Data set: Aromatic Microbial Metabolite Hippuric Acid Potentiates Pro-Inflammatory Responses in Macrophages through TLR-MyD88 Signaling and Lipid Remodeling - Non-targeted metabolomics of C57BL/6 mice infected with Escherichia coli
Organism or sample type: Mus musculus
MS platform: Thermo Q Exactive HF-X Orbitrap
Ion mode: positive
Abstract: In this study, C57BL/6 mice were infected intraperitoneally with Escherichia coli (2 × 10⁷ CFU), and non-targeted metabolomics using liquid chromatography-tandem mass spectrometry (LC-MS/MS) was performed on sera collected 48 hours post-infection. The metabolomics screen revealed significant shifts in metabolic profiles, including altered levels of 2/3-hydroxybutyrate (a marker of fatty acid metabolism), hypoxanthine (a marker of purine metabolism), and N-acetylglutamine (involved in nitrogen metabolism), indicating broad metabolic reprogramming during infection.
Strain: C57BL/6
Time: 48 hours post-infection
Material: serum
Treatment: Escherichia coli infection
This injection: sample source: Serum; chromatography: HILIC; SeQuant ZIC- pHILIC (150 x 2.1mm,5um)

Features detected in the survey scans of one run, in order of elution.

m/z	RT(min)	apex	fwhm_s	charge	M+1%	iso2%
422.5933	1.23	3.2e5	7	-	-	-
522.4530	1.23	3.2e5	7	-	-	-
540.4061	1.23	3.1e5	7	-	-	-
288.6889	1.23	3.1e5	6	-	-	-
579.4999	1.23	2.8e5	7	-	-	-
542.4219	1.23	2.6e5	6	-	-	-
350.2076	1.24	2.0e6	8	2	44	-
290.1899	1.24	1.5e6	8	3	43	-
480.2791	1.24	1.1e6	8	1	33	-
492.4059	1.24	7.1e5	9	-	-	-
561.4893	1.24	6.9e5	9	1	44	-
520.4373	1.24	6.2e5	8	1	33	-
468.4059	1.24	5.6e5	9	1	43	-
505.4265	1.24	5.4e5	8	-	-	-
559.4735	1.24	5.3e5	9	1	38	-
384.5828	1.24	5.1e5	8	3	103	-
475.2983	1.24	4.9e5	7	-	-	-
494.4215	1.24	4.6e5	11	1	43	-
577.4843	1.24	4.2e5	8	1	43	-
518.4219	1.24	3.8e5	8	-	-	-
462.2683	1.24	3.7e5	6	-	-	-
492.3251	1.24	3.3e5	6	-	-	-
545.4946	1.24	3.1e5	8	-	-	-
475.3793	1.24	2.9e5	7	-	-	-
533.4577	1.24	2.9e5	7	-	-	-
491.2932	1.24	2.8e5	6	-	-	-
574.4844	1.24	2.8e5	9	1	56	-
391.3579	1.24	2.7e5	11	-	-	-
519.4785	1.24	2.6e5	6	-	-	-
346.2749	1.26	3.5e6	8	1	23	-
223.1699	1.26	2.0e6	20	1	14	-
434.7811	1.26	1.7e6	8	2	50	-
515.2911	1.26	1.0e6	7	1	31	-
332.1853	1.26	8.8e5	11	2	34	-
449.3635	1.26	7.9e5	8	1	26	-
434.2370	1.26	7.5e5	8	1	31	-
466.3903	1.26	6.2e5	9	-	-	-
438.3589	1.26	6.1e5	8	-	-	-
469.3898	1.26	5.8e5	8	-	-	-
498.2896	1.26	5.7e5	8	1	38	-
491.7972	1.26	5.3e5	10	2	73	-
464.3746	1.26	5.1e5	8	-	-	-
351.2901	1.26	4.9e5	8	-	-	-
503.4107	1.26	4.6e5	8	-	-	-
433.3686	1.26	4.4e5	8	-	-	-
263.0087	1.26	4.2e5	7	-	-	-
317.1520	1.26	4.2e5	7	-	-	-
416.7588	1.26	4.1e5	8	-	-	-
477.3950	1.26	4.1e5	8	-	-	-
462.3589	1.26	4.1e5	8	-	-	-
490.3902	1.26	3.9e5	9	-	-	-
521.4217	1.26	3.7e5	9	-	-	-
390.2679	1.26	3.5e5	4	-	-	-
436.2525	1.26	3.4e5	7	-	-	-
517.4630	1.26	3.3e5	8	-	-	-
421.3321	1.26	3.3e5	6	-	-	-
415.3579	1.26	3.2e5	6	-	-	-
355.2636	1.26	3.0e5	6	-	-	-
440.3745	1.26	2.8e5	6	-	-	-
405.3735	1.26	2.7e5	7	-	-	-
585.2722	1.28	3.5e6	7	1	34	7
299.1399	1.28	3.2e6	8	1	18	-
362.2698	1.28	2.5e6	7	1	25	-
447.3478	1.28	7.3e5	10	-	-	-
436.3432	1.28	6.4e5	7	-	-	-
343.1998	1.28	4.5e5	10	-	-	-
279.1235	1.28	4.4e5	15	-	-	-
465.3588	1.28	3.9e5	6	-	-	-
373.2744	1.28	3.6e5	7	-	-	-
451.3792	1.28	3.4e5	8	-	-	-
431.3531	1.28	3.3e5	7	-	-	-
322.2748	1.28	3.1e5	7	-	-	-
319.1547	1.28	2.8e5	6	-	-	-
293.1917	1.30	5.3e6	8	2	28	-
305.2481	1.30	4.9e6	7	1	19	-
329.2482	1.30	4.8e6	7	1	23	-
320.2592	1.30	3.3e6	7	1	17	-
338.2697	1.30	2.8e6	7	1	20	-
221.1543	1.30	2.5e6	9	1	16	-
131.0860	1.30	2.1e6	7	-	-	-
119.0860	1.30	2.0e6	8	-	-	-
133.1016	1.30	1.9e6	19	-	-	-
346.1691	1.30	1.8e6	6	1	15	-
331.2638	1.30	1.8e6	7	1	23	-
161.1330	1.30	1.7e6	8	-	-	-
117.0703	1.30	1.6e6	7	-	-	-
309.2220	1.30	1.6e6	7	1	20	-
237.1856	1.30	1.5e6	12	-	-	-
336.2540	1.30	1.3e6	8	-	-	-
247.1700	1.30	1.3e6	8	-	-	-
145.1017	1.30	1.2e6	7	-	-	-
75.8069	1.30	1.1e6	7	-	-	-
235.1699	1.30	1.1e6	9	-	-	-
175.1487	1.30	1.1e6	15	-	-	-
93.0703	1.30	1.1e6	21	-	-	-
344.2592	1.30	1.1e6	7	-	-	-
147.0810	1.30	1.0e6	11	-	-	-
159.1174	1.30	1.0e6	10	-	-	-
207.1386	1.30	1.0e6	8	-	-	-
261.1856	1.30	9.8e5	7	-	-	-
251.2013	1.30	9.7e5	15	-	-	-
315.2325	1.30	9.2e5	7	-	-	-
129.0703	1.30	8.9e5	7	-	-	-
137.1330	1.30	8.7e5	19	-	-	-
201.1644	1.30	8.6e5	7	-	-	-
173.1331	1.30	8.3e5	9	-	-	-
149.1330	1.30	8.1e5	27	-	-	-
201.1280	1.30	7.7e5	7	-	-	-
345.2433	1.30	6.5e5	8	-	-	-
187.1124	1.30	6.3e5	7	-	-	-
393.1916	1.30	6.3e5	6	-	-	-
298.2750	1.30	6.0e5	8	-	-	-
379.1759	1.30	5.9e5	8	-	-	-
253.2533	1.30	5.8e5	7	-	-	-
175.1124	1.30	5.6e5	23	-	-	-
299.2013	1.30	5.6e5	11	-	-	-
213.1644	1.30	5.5e5	7	-	-	-
189.1644	1.30	5.3e5	21	-	-	-
325.2172	1.30	5.2e5	4	-	-	-
445.3321	1.30	4.9e5	9	-	-	-
183.1175	1.30	4.9e5	8	-	-	-
205.1594	1.30	4.9e5	22	-	-	-
323.2588	1.30	4.7e5	10	-	-	-
115.0547	1.30	4.7e5	8	-	-	-
217.1594	1.30	4.7e5	8	-	-	-
410.3274	1.30	4.6e5	8	-	-	-
143.0860	1.30	4.6e5	7	-	-	-
373.2527	1.30	4.3e5	6	-	-	-
449.1500	1.30	4.0e5	6	-	-	-
367.2253	1.30	4.0e5	7	-	-	-
203.1801	1.30	3.8e5	16	-	-	-
364.2855	1.30	3.8e5	6	-	-	-
177.0916	1.30	3.6e5	8	-	-	-
229.1594	1.30	3.5e5	6	-	-	-
92.0579	1.30	3.5e5	23	-	-	-
480.3693	1.30	3.4e5	4	-	-	-
245.1543	1.30	3.3e5	6	-	-	-
231.1387	1.30	3.3e5	6	-	-	-
241.1957	1.30	3.3e5	6	-	-	-
467.3742	1.30	3.2e5	8	-	-	-
141.0703	1.30	3.2e5	6	-	-	-
375.2902	1.30	3.2e5	4	-	-	-
393.3009	1.30	3.1e5	6	-	-	-
189.1281	1.30	3.0e5	6	-	-	-
243.1750	1.30	3.0e5	4	-	-	-
463.3429	1.30	2.8e5	7	-	-	-
173.0967	1.30	2.7e5	4	-	-	-
416.2289	1.32	3.6e6	8	1	22	-
239.1648	1.32	3.0e6	18	1	13	-
105.0703	1.32	2.8e6	11	1	8	-
281.2482	1.32	2.5e6	9	1	15	-
277.2170	1.32	2.4e6	8	1	22	-
299.2589	1.32	2.3e6	9	1	19	-
283.2064	1.32	2.0e6	7	1	24	-
179.1072	1.32	1.8e6	7	-	-	-
118.0655	1.32	1.8e6	23	-	-	-
319.2276	1.32	1.8e6	8	1	20	-
295.2276	1.32	1.6e6	12	1	19	-
271.2274	1.32	1.4e6	9	-	-	-
135.1172	1.32	1.4e6	19	-	-	-
193.1230	1.32	1.4e6	10	-	-	-
249.1856	1.32	1.3e6	17	-	-	-
81.0702	1.32	1.3e6	26	-	-	-
318.2436	1.32	1.3e6	6	-	-	-
219.1387	1.32	1.3e6	8	-	-	-
163.1486	1.32	1.3e6	10	-	-	-
205.1230	1.32	1.3e6	20	-	-	-
267.2114	1.32	1.2e6	7	-	-	-
161.0966	1.32	1.2e6	20	-	-	-
272.2227	1.32	1.2e6	7	-	-	-
343.2252	1.32	1.2e6	7	-	-	-
354.2647	1.32	1.2e6	7	-	-	-
147.1173	1.32	1.1e6	9	-	-	-
316.2853	1.32	1.0e6	8	-	-	-
321.2432	1.32	9.4e5	6	-	-	-
253.2169	1.32	9.3e5	16	-	-	-
265.1958	1.32	8.9e5	6	-	-	-
75.8076	1.32	8.7e5	7	-	-	-
149.0966	1.32	8.4e5	27	-	-	-
191.1073	1.32	8.0e5	8	-	-	-
233.1543	1.32	7.1e5	8	-	-	-
585.3760	1.32	7.1e5	7	-	-	-
317.2118	1.32	6.5e5	9	-	-	-
288.2540	1.32	6.0e5	8	-	-	-
187.1487	1.32	6.0e5	17	-	-	-
179.1436	1.32	5.8e5	25	-	-	-
314.2696	1.32	5.4e5	12	-	-	-
199.1488	1.32	5.2e5	7	-	-	-
235.2063	1.32	4.9e5	18	-	-	-
275.2012	1.32	4.8e5	10	-	-	-
169.1017	1.32	4.6e5	7	-	-	-
255.2325	1.32	4.6e5	15	-	-	-
347.2589	1.32	4.4e5	6	-	-	-
269.2118	1.32	4.4e5	18	-	-	-
185.1331	1.32	4.4e5	4	-	-	-
291.2326	1.32	4.3e5	7	-	-	-
257.1907	1.32	4.2e5	7	-	-	-
307.2639	1.32	4.1e5	13	-	-	-
261.2220	1.32	4.1e5	15	-	-	-
171.1173	1.32	4.0e5	6	-	-	-
